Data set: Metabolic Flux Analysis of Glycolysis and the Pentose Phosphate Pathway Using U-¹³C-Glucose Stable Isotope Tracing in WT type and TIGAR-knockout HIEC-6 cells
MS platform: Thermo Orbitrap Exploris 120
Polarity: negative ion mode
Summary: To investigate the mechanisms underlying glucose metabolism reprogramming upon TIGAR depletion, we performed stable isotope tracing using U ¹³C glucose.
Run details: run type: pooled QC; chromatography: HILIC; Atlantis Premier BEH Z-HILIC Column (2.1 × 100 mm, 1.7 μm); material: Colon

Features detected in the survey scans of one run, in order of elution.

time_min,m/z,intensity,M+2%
0.42,267.196,1.0e5,-
0.42,287.142,6.7e4,-
0.42,388.270,6.7e4,-
0.42,243.124,6.4e4,-
0.42,328.249,5.8e4,-
0.42,167.071,5.6e4,-
0.42,285.170,5.2e4,-
0.42,373.144,5.0e4,-
0.42,343.285,4.5e4,-
0.42,379.248,3.5e4,-
0.42,341.233,3.5e4,-
0.42,301.129,3.4e4,-
0.42,305.212,2.9e4,-
0.43,311.223,1.6e5,-
0.43,168.030,1.6e5,-
0.43,224.056,1.4e5,-
0.43,325.158,1.0e5,-
0.43,287.151,5.0e4,-
0.43,341.178,4.1e4,-
0.43,297.207,3.3e4,-
0.44,263.165,9.8e4,-
0.44,151.076,8.4e4,-
0.44,299.141,7.5e4,-
0.44,348.275,5.4e4,-
0.44,291.196,5.3e4,-
0.44,313.182,5.1e4,-
0.44,354.108,4.7e4,-
0.44,333.207,4.7e4,-
0.44,372.185,4.7e4,-
0.44,234.158,3.6e4,-
0.44,175.113,2.8e4,-
0.45,243.160,7.8e4,-
0.45,279.158,7.7e4,-
0.45,328.119,5.6e4,-
0.45,224.166,3.5e4,-
0.45,392.977,3.0e4,-
0.46,241.181,1.8e5,-
0.46,257.212,8.5e4,-
0.46,219.139,7.0e4,-
0.46,265.157,6.1e4,-
